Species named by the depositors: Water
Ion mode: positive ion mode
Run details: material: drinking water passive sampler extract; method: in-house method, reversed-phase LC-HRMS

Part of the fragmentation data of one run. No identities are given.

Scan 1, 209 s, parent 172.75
56.0493 = 100.0
60.0437 = 14.4
70.0630 = 7.2
74.0585 = 19.8
86.0588 = 37.7
88.0379 = 9.5
97.0751 = 6.5
102.0533 = 15.1
114.0531 = 15.5
132.0645 = 23.2

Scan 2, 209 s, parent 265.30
56.0472 = 8.0
88.0379 = 10.4
114.0531 = 12.4
114.0561 = 13.7
130.0475 = 8.5
130.0811 = 8.7
130.0843 = 8.6
132.0645 = 100.0
160.0582 = 70.2
160.0617 = 42.6

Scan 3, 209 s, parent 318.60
169.0529 = 4.4
169.0565 = 3.9
182.0415 = 6.7
213.0458 = 29.5
257.0722 = 4.0
271.0510 = 22.1
299.0446 = 3.9
315.0781 = 100.0
316.0806 = 8.1
317.0548 = 30.8

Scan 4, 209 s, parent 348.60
163.0524 = 61.1
181.0597 = 40.6
181.0635 = 45.8
207.0397 = 87.1
207.0437 = 97.9
225.0524 = 100.0
251.0328 = 40.1
269.0438 = 78.5
287.0529 = 98.6
331.0446 = 43.3

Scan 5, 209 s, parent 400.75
160.0599 = 21.2
207.0437 = 19.2
225.0524 = 16.6
269.0024 = 30.5
287.0553 = 13.6
331.0497 = 44.2
331.0599 = 14.9
355.0039 = 100.0
356.0071 = 17.1
373.0128 = 18.2

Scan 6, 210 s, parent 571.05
160.0582 = 12.1
287.0553 = 12.6
293.0926 = 8.9
315.0706 = 20.8
316.0732 = 7.6
317.0573 = 100.0
318.0580 = 13.0
331.0472 = 91.9
332.0492 = 12.3
559.0555 = 6.1

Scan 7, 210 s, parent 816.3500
331.0446 = 7.9
339.0388 = 3.0
633.1105 = 4.2
647.0977 = 100.0
648.1016 = 18.4
649.1027 = 4.9
655.0825 = 6.4
661.0825 = 4.1
685.0546 = 3.3
687.0328 = 3.0

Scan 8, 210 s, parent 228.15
56.0483 = 69.4
60.0437 = 6.5
74.0597 = 11.4
86.0588 = 17.6
88.0379 = 10.0
102.0533 = 57.1
114.0531 = 15.8
116.0695 = 6.4
132.0645 = 100.0
160.0599 = 45.9

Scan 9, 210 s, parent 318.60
169.0529 = 5.3
169.0565 = 5.3
182.0396 = 6.6
213.0438 = 35.8
257.0767 = 3.6
271.0486 = 21.3
299.0446 = 3.6
315.0805 = 100.0
316.0831 = 9.8
317.0573 = 31.9

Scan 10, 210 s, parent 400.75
225.0545 = 19.0
268.9955 = 20.1
269.0024 = 23.4
287.0505 = 25.9
287.0576 = 19.1
331.0421 = 51.5
331.0497 = 61.8
355.0013 = 97.5
355.0066 = 100.0
355.9992 = 20.4

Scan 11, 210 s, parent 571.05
160.0582 = 5.4
258.0320 = 4.2
287.0553 = 10.4
293.1022 = 7.8
315.0656 = 17.8
316.0706 = 4.6
317.0548 = 100.0
318.0580 = 9.4
331.0421 = 68.4
332.0467 = 7.7

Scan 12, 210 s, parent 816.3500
331.0446 = 8.7
647.0941 = 100.0
647.1298 = 3.6
648.0980 = 17.3
649.0956 = 4.4
655.0861 = 5.9
661.0789 = 3.5
669.0657 = 2.9
685.0509 = 4.0
687.0181 = 3.0

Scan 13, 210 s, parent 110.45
56.0482 = 41.1
56.9642 = 5.0
58.0641 = 100.0
59.0718 = 28.2
60.0437 = 5.0
72.0796 = 5.8
74.0585 = 15.4
84.9566 = 6.2
84.9592 = 10.4
86.0614 = 8.8

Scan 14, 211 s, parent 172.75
56.0482 = 100.0
56.9642 = 10.0
60.0426 = 14.2
70.0629 = 11.9
74.0597 = 20.9
86.0588 = 37.1
88.0379 = 13.1
102.0532 = 28.5
114.0530 = 19.9
132.0644 = 34.8

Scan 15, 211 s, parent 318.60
169.0546 = 5.2
182.0395 = 6.0
213.0437 = 31.8
243.0539 = 3.6
257.0743 = 3.7
271.0508 = 22.7
299.0470 = 3.2
315.0804 = 100.0
316.0830 = 7.7
317.0572 = 34.7

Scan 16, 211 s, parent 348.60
163.0505 = 51.9
181.0653 = 57.3
207.0416 = 94.7
225.0544 = 90.3
269.0368 = 65.8
269.0414 = 87.2
269.0460 = 82.4
287.0551 = 100.0
331.0445 = 50.1
331.0496 = 45.7

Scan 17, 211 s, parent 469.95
132.0644 = 48.2
132.0676 = 25.6
160.0599 = 100.0
203.0992 = 17.8
203.1032 = 15.6
355.0038 = 16.3
451.1629 = 14.9
452.1445 = 24.9
452.1505 = 16.8
452.1564 = 20.1

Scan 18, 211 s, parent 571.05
160.0581 = 5.8
287.0551 = 9.3
293.0925 = 7.1
315.0705 = 14.2
316.0730 = 6.9
317.0547 = 92.6
318.0554 = 13.2
331.0445 = 100.0
332.0414 = 10.5
559.0486 = 5.5

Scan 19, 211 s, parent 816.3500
293.0925 = 3.4
331.0419 = 10.3
633.0961 = 3.7
647.0939 = 100.0
648.0978 = 17.3
649.0917 = 4.6
655.0930 = 4.7
661.0750 = 4.1
685.0286 = 4.7
687.0215 = 3.4

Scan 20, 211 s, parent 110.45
56.0482 = 38.5
56.9642 = 5.7
58.0641 = 100.0
59.0718 = 25.1
70.0641 = 5.6
74.0585 = 15.7
84.9553 = 5.3
84.9592 = 8.5
85.0731 = 5.9
86.0588 = 5.2

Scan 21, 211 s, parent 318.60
169.0546 = 5.4
182.0414 = 5.5
213.0437 = 33.2
257.0698 = 3.7
257.0743 = 4.0
271.0508 = 23.8
299.0421 = 3.3
315.0779 = 100.0
316.0830 = 7.3
317.0572 = 32.0

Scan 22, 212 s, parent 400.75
207.0437 = 14.6
225.0523 = 22.6
268.9977 = 16.4
269.0391 = 29.9
287.0528 = 25.9
331.0394 = 38.0
355.0011 = 100.0
355.0223 = 17.1
356.0044 = 14.9
373.0180 = 16.9

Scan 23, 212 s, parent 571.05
160.0581 = 7.6
258.0273 = 8.0
287.0528 = 11.4
315.0680 = 30.5
316.0705 = 7.3
317.0572 = 100.0
318.0554 = 12.9
331.0445 = 75.0
332.0465 = 9.5
559.0619 = 12.4

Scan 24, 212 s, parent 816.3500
331.0445 = 9.2
633.0997 = 3.7
647.0939 = 100.0
648.0978 = 15.5
649.1024 = 5.5
655.0894 = 5.9
661.0786 = 3.9
663.0654 = 3.1
685.0359 = 4.5
687.0326 = 3.7

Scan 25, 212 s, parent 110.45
56.0483 = 38.4
58.0641 = 100.0
59.0708 = 25.8
60.0448 = 5.6
70.0641 = 6.8
72.0797 = 5.5
74.0561 = 7.0
74.0585 = 17.3
84.9593 = 6.4
86.0588 = 7.0

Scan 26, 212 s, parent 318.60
169.0529 = 5.9
182.0434 = 6.5
213.0438 = 33.4
271.0486 = 21.7
299.0422 = 3.9
315.0806 = 100.0
316.0782 = 7.7
316.0831 = 8.4
317.0548 = 29.8
317.0598 = 27.7

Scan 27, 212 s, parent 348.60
163.0542 = 44.8
181.0616 = 48.1
207.0437 = 100.0
225.0524 = 85.9
251.0284 = 38.2
251.0328 = 42.3
269.0415 = 82.4
269.0461 = 88.9
287.0553 = 72.0
331.0497 = 38.7

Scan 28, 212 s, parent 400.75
132.0645 = 15.8
160.0582 = 15.6
225.0545 = 24.5
267.0212 = 14.5
269.0369 = 18.8
287.0505 = 18.7
287.0600 = 22.1
331.0395 = 46.9
355.0013 = 100.0
355.9992 = 17.7

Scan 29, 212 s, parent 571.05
287.0529 = 15.3
293.0950 = 8.5
315.0631 = 14.7
315.0681 = 21.6
315.0731 = 13.9
317.0548 = 94.3
318.0555 = 13.7
318.0605 = 9.3
331.0421 = 100.0
332.0441 = 12.3

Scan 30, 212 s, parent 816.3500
293.0974 = 6.9
331.0421 = 8.6
347.0160 = 4.1
633.0964 = 4.1
647.0906 = 100.0
648.0980 = 17.7
649.0884 = 5.0
655.0861 = 5.9
661.0717 = 5.3
663.0693 = 4.4

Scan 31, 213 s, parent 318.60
169.0547 = 5.4
182.0415 = 5.8
213.0458 = 33.8
243.0540 = 4.7
257.0699 = 3.7
271.0486 = 24.9
299.0471 = 3.7
315.0806 = 100.0
316.0806 = 7.8
317.0548 = 37.9

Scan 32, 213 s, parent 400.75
132.0629 = 14.7
160.0582 = 20.9
269.0070 = 24.3
269.0484 = 18.4
287.0553 = 26.1
311.0070 = 15.1
331.0472 = 50.9
355.0039 = 100.0
356.0019 = 17.4
373.0182 = 19.2

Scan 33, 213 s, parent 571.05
160.0582 = 5.4
225.0524 = 4.9
287.0529 = 11.0
315.0656 = 21.7
316.0682 = 6.9
317.0548 = 100.0
318.0555 = 9.5
331.0421 = 66.3
332.0441 = 6.7
559.0489 = 5.8

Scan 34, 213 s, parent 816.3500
331.0421 = 9.7
347.0134 = 5.0
647.0906 = 100.0
648.0945 = 18.8
649.0992 = 5.2
655.0861 = 5.5
661.0681 = 4.3
663.0765 = 5.2
685.0436 = 4.8
687.0219 = 4.5

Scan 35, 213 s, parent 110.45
56.0483 = 48.3
58.0641 = 100.0
59.0719 = 30.8
60.0427 = 6.4
70.0630 = 8.1
74.0586 = 18.4
74.0610 = 16.2
84.9567 = 7.8
85.0745 = 5.1
86.0576 = 8.1

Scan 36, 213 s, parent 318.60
169.0549 = 5.9
182.0417 = 6.4
213.0440 = 35.5
243.0521 = 3.8
243.0564 = 3.7
271.0489 = 24.9
299.0425 = 4.2
315.0784 = 100.0
316.0809 = 9.0
317.0551 = 38.7

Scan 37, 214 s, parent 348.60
163.0508 = 52.1
163.0543 = 52.6
207.0399 = 83.5
207.0439 = 100.0
225.0547 = 95.9
251.0331 = 55.9
251.0375 = 47.5
269.0418 = 76.0
287.0532 = 93.9
331.0450 = 52.5

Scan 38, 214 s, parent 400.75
160.0530 = 17.2
160.0619 = 18.8
207.0419 = 14.9
225.0568 = 20.3
269.0003 = 20.1
287.0579 = 19.3
331.0450 = 39.8
354.9990 = 100.0
356.0049 = 17.8
373.0104 = 16.1

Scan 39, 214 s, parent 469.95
114.0547 = 15.2
116.0681 = 13.6
132.0598 = 42.6
132.0646 = 29.8
160.0601 = 100.0
203.1035 = 15.1
355.0043 = 17.2
355.0096 = 14.8
366.0102 = 15.2
452.1511 = 31.2

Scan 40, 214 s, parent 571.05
287.0508 = 10.8
315.0659 = 14.0
315.0759 = 12.2
317.0476 = 42.9
317.0551 = 100.0
318.0533 = 10.8
318.0608 = 11.5
331.0424 = 69.3
331.0475 = 78.1
332.0470 = 8.6

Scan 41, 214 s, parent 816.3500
287.0579 = 5.1
331.0450 = 7.0
347.0164 = 4.4
647.0947 = 100.0
648.0915 = 21.7
649.0927 = 5.1
655.0867 = 6.0
661.0903 = 4.9
685.0479 = 4.9
687.0298 = 5.1

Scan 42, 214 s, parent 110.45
56.0483 = 49.2
58.0641 = 100.0
59.0719 = 25.9
68.0483 = 5.3
70.0630 = 5.5
74.0598 = 16.6
84.9580 = 8.5
84.9606 = 4.2
85.0745 = 4.9
86.0589 = 8.2

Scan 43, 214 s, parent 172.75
56.0494 = 100.0
60.0438 = 16.4
70.0642 = 11.2
74.0586 = 17.4
86.0589 = 35.6
88.0380 = 9.7
97.0738 = 9.4
102.0534 = 21.7
114.0532 = 18.7
132.0646 = 32.0

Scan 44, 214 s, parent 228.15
56.0483 = 64.1
60.0438 = 7.1
74.0586 = 12.6
86.0589 = 18.3
88.0380 = 9.0
102.0534 = 54.5
114.0532 = 17.7
132.0646 = 100.0
160.0583 = 47.2
189.0847 = 7.2

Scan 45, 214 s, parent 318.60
169.0549 = 6.6
182.0417 = 6.4
213.0440 = 42.1
257.0702 = 4.0
271.0489 = 23.7
299.0450 = 4.3
315.0809 = 100.0
316.0785 = 7.7
316.0834 = 7.9
317.0576 = 41.3

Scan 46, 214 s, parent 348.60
163.0508 = 53.2
163.0543 = 39.6
181.0637 = 47.1
207.0419 = 87.5
207.0460 = 80.9
225.0505 = 84.6
225.0589 = 49.6
269.0441 = 100.0
287.0532 = 71.6
331.0450 = 39.8

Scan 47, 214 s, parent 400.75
160.0601 = 10.3
207.0439 = 12.3
225.0484 = 19.0
269.0003 = 17.7
269.0418 = 16.2
287.0555 = 18.7
331.0475 = 35.2
355.0016 = 100.0
355.9996 = 10.5
373.0104 = 11.9

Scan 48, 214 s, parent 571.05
160.0619 = 8.1
287.0532 = 9.7
287.0627 = 8.7
293.0977 = 13.3
302.0142 = 6.6
315.0659 = 19.0
317.0576 = 67.5
318.0558 = 7.4
331.0424 = 100.0
332.0470 = 11.7

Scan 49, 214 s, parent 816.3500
331.0475 = 9.5
347.0190 = 4.3
647.0912 = 100.0
648.0951 = 21.4
649.1033 = 6.8
655.0939 = 6.1
663.0735 = 4.4
669.0772 = 3.9
685.0332 = 5.3
687.0115 = 5.0

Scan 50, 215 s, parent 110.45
56.0483 = 37.0
58.0642 = 100.0
59.0719 = 28.8
68.9815 = 5.6
70.0642 = 5.5
74.0586 = 19.3
74.0610 = 11.1
84.9555 = 5.7
84.9581 = 5.5
86.0602 = 6.9

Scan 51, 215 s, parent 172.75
56.0483 = 100.0
60.0438 = 14.2
70.0642 = 9.5
74.0598 = 16.5
86.0589 = 35.3
88.0381 = 7.3
97.0738 = 5.7
102.0534 = 15.8
114.0533 = 20.0
132.0646 = 31.9

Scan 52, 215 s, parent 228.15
56.0494 = 74.2
74.0586 = 10.4
86.0589 = 19.3
88.0381 = 8.5
102.0534 = 66.3
114.0533 = 19.4
116.0681 = 6.3
132.0646 = 100.0
160.0602 = 61.5
189.0887 = 6.9

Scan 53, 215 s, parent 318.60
169.0531 = 5.7
182.0417 = 6.9
213.0441 = 39.2
243.0544 = 3.6
257.0725 = 3.9
271.0490 = 26.2
299.0451 = 4.4
315.0785 = 100.0
316.0811 = 8.2
317.0552 = 40.0

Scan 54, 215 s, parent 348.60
163.0508 = 49.4
181.0656 = 54.8
207.0420 = 100.0
225.0527 = 96.8
269.0396 = 67.4
269.0442 = 86.2
287.0485 = 60.4
287.0557 = 70.0
287.0604 = 69.0
331.0425 = 52.5

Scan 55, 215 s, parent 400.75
160.0584 = 13.5
207.0481 = 12.0
225.0569 = 18.0
269.0005 = 21.4
287.0557 = 28.9
311.0148 = 12.8
331.0451 = 36.3
355.0071 = 100.0
356.0077 = 15.8
373.0133 = 19.2

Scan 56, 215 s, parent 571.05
287.0485 = 13.4
287.0557 = 11.9
315.0611 = 12.0
315.0685 = 14.2
317.0552 = 100.0
318.0559 = 12.2
331.0425 = 80.2
331.0579 = 18.7
332.0471 = 12.4
559.0463 = 13.9

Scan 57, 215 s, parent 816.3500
293.0954 = 5.9
331.0451 = 10.4
347.0191 = 6.7
633.1008 = 6.7
647.0914 = 100.0
648.0953 = 19.0
649.1036 = 5.5
655.0870 = 5.8
663.0557 = 5.9
687.0228 = 5.1

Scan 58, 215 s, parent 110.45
56.0483 = 41.2
58.0642 = 100.0
59.0709 = 24.9
68.9815 = 4.6
70.0631 = 5.8
70.0654 = 5.5
74.0586 = 14.4
84.9581 = 4.6
84.9607 = 4.5
86.0589 = 5.2

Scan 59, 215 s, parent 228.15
56.0494 = 72.6
60.0438 = 6.9
74.0586 = 13.9
86.0589 = 20.1
88.0381 = 11.5
102.0534 = 63.1
114.0533 = 17.9
132.0646 = 100.0
160.0584 = 56.4
189.0829 = 6.0

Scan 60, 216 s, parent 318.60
169.0531 = 6.1
182.0398 = 5.7
213.0441 = 41.2
243.0544 = 3.6
257.0703 = 4.0
271.0490 = 27.4
299.0451 = 3.6
315.0785 = 100.0
316.0811 = 7.4
317.0552 = 42.6

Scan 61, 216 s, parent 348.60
163.0544 = 49.6
181.0619 = 56.7
207.0420 = 100.0
225.0527 = 88.5
251.0309 = 45.4
269.0373 = 65.3
269.0442 = 83.3
287.0533 = 82.4
331.0374 = 43.9
331.0476 = 52.2

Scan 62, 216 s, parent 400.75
269.0051 = 25.8
287.0509 = 22.8
287.0557 = 25.6
331.0349 = 20.2
331.0425 = 56.3
331.0476 = 41.5
331.0604 = 22.2
355.0018 = 87.0
355.0071 = 100.0
355.0177 = 44.8

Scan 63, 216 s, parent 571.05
160.0584 = 8.4
258.0256 = 7.4
287.0557 = 19.8
315.0685 = 27.1
316.0686 = 6.0
317.0527 = 100.0
318.0609 = 11.4
331.0425 = 89.0
332.0471 = 15.2
559.0596 = 16.5

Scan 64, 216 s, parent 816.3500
331.0451 = 9.5
347.0191 = 5.9
349.0174 = 6.1
647.0879 = 100.0
648.0989 = 20.8
649.0965 = 6.1
655.0798 = 5.9
661.0762 = 5.3
663.0702 = 5.5
687.0302 = 7.4

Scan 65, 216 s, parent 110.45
56.0484 = 25.7
56.9400 = 4.6
58.0642 = 100.0
59.0720 = 28.8
70.0631 = 4.4
74.0587 = 7.8
80.0467 = 3.4
84.9594 = 4.6
85.0746 = 5.5
86.0577 = 4.6

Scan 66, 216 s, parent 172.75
56.0494 = 100.0
60.0427 = 10.7
70.0643 = 8.0
74.0587 = 14.7
86.0590 = 30.4
88.0381 = 8.0
97.0753 = 7.1
102.0534 = 26.9
114.0533 = 16.7
132.0647 = 25.6

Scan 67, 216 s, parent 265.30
56.0484 = 7.7
74.0587 = 7.0
86.0590 = 9.1
114.0533 = 16.6
130.0445 = 6.3
130.0509 = 8.1
130.0829 = 6.8
132.0599 = 13.2
132.0663 = 100.0
160.0602 = 49.0

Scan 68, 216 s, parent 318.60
169.0514 = 5.8
169.0550 = 6.6
182.0418 = 6.8
213.0442 = 47.0
243.0523 = 4.7
257.0727 = 4.6
271.0515 = 27.7
315.0786 = 100.0
316.0787 = 8.8
317.0554 = 41.5

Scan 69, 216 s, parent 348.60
113.1047 = 44.2
163.0563 = 47.6
181.0620 = 43.7
207.0421 = 78.9
207.0461 = 62.9
225.0549 = 100.0
269.0443 = 70.3
287.0487 = 47.8
287.0534 = 76.1
287.0606 = 52.3

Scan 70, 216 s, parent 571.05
258.0302 = 8.7
269.0466 = 5.3
287.0558 = 13.2
293.0956 = 7.8
315.0712 = 13.9
317.0579 = 89.3
318.0536 = 9.6
331.0453 = 100.0
332.0447 = 13.3
559.0532 = 8.6

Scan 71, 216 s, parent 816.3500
293.0956 = 4.3
331.0401 = 13.1
347.0167 = 8.4
349.0150 = 5.2
647.0917 = 100.0
648.1028 = 18.0
649.0968 = 4.9
655.0873 = 6.5
663.0669 = 4.9
687.0194 = 5.8

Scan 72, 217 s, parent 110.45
56.0484 = 28.2
58.0642 = 100.0
59.0720 = 26.2
68.0484 = 4.0
68.9803 = 4.7
70.0643 = 5.6
72.9357 = 4.6
74.0599 = 11.3
85.0746 = 3.9
86.0590 = 5.3

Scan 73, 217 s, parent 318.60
169.0532 = 7.9
182.0399 = 7.1
213.0442 = 40.8
243.0545 = 4.4
257.0749 = 3.8
271.0492 = 30.8
299.0452 = 4.9
315.0786 = 100.0
316.0787 = 8.9
317.0554 = 39.2

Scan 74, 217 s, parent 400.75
207.0421 = 13.4
251.0355 = 14.8
269.0006 = 17.2
269.0397 = 16.8
287.0534 = 18.3
331.0401 = 43.8
355.0020 = 100.0
355.9999 = 16.2
373.0053 = 17.6
373.0189 = 16.7

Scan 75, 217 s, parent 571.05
160.0567 = 9.6
258.0234 = 6.4
287.0534 = 10.9
315.0662 = 17.7
317.0554 = 100.0
318.0561 = 10.7
331.0427 = 95.6
332.0473 = 14.2
559.0499 = 8.1
559.0632 = 9.4

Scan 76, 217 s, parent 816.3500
293.0956 = 6.0
331.0453 = 10.6
347.0167 = 9.4
647.0953 = 100.0
648.0921 = 20.3
649.0968 = 5.1
655.0873 = 6.8
661.0729 = 5.2
663.0669 = 6.5
687.0194 = 7.2

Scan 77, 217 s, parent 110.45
56.0483 = 45.2
56.9633 = 6.5
58.0641 = 100.0
59.0719 = 31.9
68.9814 = 4.5
70.0630 = 6.4
74.0586 = 11.5
84.9580 = 7.4
85.0719 = 4.5
86.0602 = 7.3

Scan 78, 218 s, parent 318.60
169.0549 = 6.1
182.0397 = 6.7
213.0460 = 38.0
243.0543 = 4.7
257.0702 = 3.9
271.0489 = 27.2
299.0425 = 3.9
315.0784 = 100.0
316.0809 = 8.4
317.0576 = 36.8

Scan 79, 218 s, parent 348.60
113.1061 = 64.5
181.0656 = 52.6
207.0439 = 90.3
225.0547 = 100.0
269.0395 = 63.3
269.0441 = 85.5
287.0532 = 95.1
287.0579 = 58.1
331.0424 = 66.7
331.0500 = 52.1

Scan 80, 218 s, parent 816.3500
331.0450 = 10.0
347.0137 = 8.3
349.0173 = 7.4
647.0947 = 100.0
648.0844 = 19.4
648.0986 = 20.1
649.0962 = 6.9
655.0831 = 8.3
687.0335 = 9.5
687.0483 = 6.8

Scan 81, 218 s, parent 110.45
56.0494 = 33.4
56.9421 = 6.2
58.0641 = 100.0
59.0719 = 26.4
60.0427 = 4.6
70.0642 = 4.2
74.0586 = 11.2
84.9567 = 4.6
84.9606 = 4.6
86.0576 = 5.1

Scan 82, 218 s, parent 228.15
56.0483 = 72.4
60.0427 = 8.3
74.0586 = 13.6
86.0589 = 21.9
88.0393 = 10.0
102.0534 = 60.8
114.0532 = 18.8
132.0646 = 100.0
160.0583 = 50.7
189.0867 = 5.6

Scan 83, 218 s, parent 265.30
86.0563 = 8.3
86.0589 = 10.8
88.0380 = 7.8
114.0532 = 13.1
130.0460 = 10.4
130.0524 = 9.2
130.0812 = 10.1
130.0844 = 7.6
132.0662 = 81.5
160.0601 = 100.0

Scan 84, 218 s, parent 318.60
169.0549 = 6.3
182.0397 = 6.9
213.0440 = 39.5
231.0523 = 3.9
257.0747 = 4.3
271.0512 = 25.4
299.0450 = 4.2
315.0784 = 100.0
316.0809 = 7.8
317.0576 = 38.8

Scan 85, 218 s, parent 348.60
113.1061 = 58.9
181.0599 = 47.5
181.0637 = 50.9
207.0419 = 100.0
207.0460 = 83.5
225.0526 = 76.5
225.0568 = 71.2
269.0441 = 75.1
287.0532 = 89.7
331.0450 = 46.7

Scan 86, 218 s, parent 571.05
269.0464 = 8.7
287.0532 = 14.3
293.0953 = 15.3
315.0634 = 13.0
317.0526 = 91.7
317.0751 = 12.8
318.0558 = 10.2
331.0475 = 100.0
332.0470 = 14.9
559.0527 = 8.4

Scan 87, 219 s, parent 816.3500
331.0398 = 8.9
331.0500 = 10.2
347.0164 = 11.0
349.0146 = 8.2
647.0947 = 100.0
648.0915 = 18.7
655.0831 = 7.6
663.0627 = 8.3
665.0560 = 7.4
687.0225 = 7.3

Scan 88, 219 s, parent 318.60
169.0549 = 6.5
182.0417 = 7.7
213.0441 = 42.1
243.0543 = 5.3
257.0725 = 3.9
271.0513 = 26.4
299.0450 = 4.7
315.0785 = 100.0
316.0836 = 8.4
317.0577 = 43.0

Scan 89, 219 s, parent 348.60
113.1062 = 67.0
163.0544 = 45.0
181.0618 = 46.7
181.0656 = 45.9
207.0420 = 100.0
225.0506 = 91.1
225.0590 = 62.6
269.0419 = 87.9
287.0509 = 52.9
287.0556 = 79.3

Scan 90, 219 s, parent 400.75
160.0548 = 27.0
207.0440 = 15.7
225.0527 = 14.8
268.9981 = 16.9
287.0556 = 19.8
311.0123 = 15.7
331.0502 = 37.2
354.9991 = 100.0
356.0076 = 15.9
373.0133 = 18.1

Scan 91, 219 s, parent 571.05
287.0533 = 12.5
287.0628 = 8.3
315.0685 = 15.0
315.0735 = 12.3
317.0427 = 16.4
317.0527 = 69.0
317.0577 = 76.0
318.0584 = 9.6
331.0425 = 100.0
332.0522 = 10.7

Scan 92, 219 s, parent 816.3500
293.0978 = 7.6
331.0476 = 10.5
347.0113 = 11.7
349.0121 = 10.6
647.0914 = 100.0
648.0989 = 20.4
655.0798 = 6.9
663.0629 = 11.7
665.0635 = 8.3
687.0301 = 9.7

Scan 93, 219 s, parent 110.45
56.0483 = 34.1
56.9410 = 5.4
58.0642 = 100.0
59.0719 = 30.9
70.0642 = 8.7
74.0574 = 14.9
74.0598 = 13.8
84.9568 = 4.2
84.9607 = 4.2
86.0589 = 4.6

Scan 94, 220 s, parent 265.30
56.0483 = 11.1
74.0586 = 11.4
88.0381 = 16.8
88.0407 = 14.9
114.0518 = 17.4
114.0562 = 16.6
130.0476 = 14.0
132.0663 = 100.0
160.0619 = 74.2
160.0655 = 21.8

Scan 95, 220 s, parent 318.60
169.0531 = 6.2
182.0417 = 5.1
213.0441 = 42.3
243.0565 = 4.2
271.0513 = 25.5
315.0785 = 100.0
316.0786 = 5.8
316.0836 = 8.5
317.0552 = 33.9
317.0602 = 34.9

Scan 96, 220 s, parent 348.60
113.1062 = 97.7
163.0544 = 64.3
207.0420 = 100.0
207.0480 = 68.1
225.0485 = 66.0
225.0548 = 74.3
269.0442 = 80.5
269.0488 = 68.4
287.0509 = 84.4
287.0556 = 67.7

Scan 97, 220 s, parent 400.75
160.0637 = 18.6
207.0420 = 13.8
225.0485 = 19.8
268.9935 = 19.1
269.0373 = 15.7
287.0556 = 28.3
331.0425 = 61.3
355.0044 = 100.0
356.0129 = 23.0
373.0106 = 28.2

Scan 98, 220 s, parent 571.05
160.0566 = 11.5
258.0278 = 16.0
287.0533 = 21.2
293.1002 = 9.4
315.0660 = 24.2
317.0552 = 100.0
318.0559 = 19.9
331.0425 = 88.0
332.0446 = 14.6
559.0629 = 28.6

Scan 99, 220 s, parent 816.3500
331.0476 = 15.6
347.0165 = 10.8
349.0148 = 7.3
647.0986 = 100.0
648.0953 = 18.4
661.0797 = 7.4
663.0629 = 9.9
665.0599 = 7.1
685.0481 = 6.6
687.0264 = 11.3

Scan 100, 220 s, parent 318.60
169.0513 = 5.4
169.0549 = 5.8
182.0417 = 5.9
213.0441 = 40.8
243.0544 = 4.9
271.0491 = 28.8
299.0475 = 4.6
315.0786 = 100.0
316.0811 = 7.9
317.0578 = 44.3
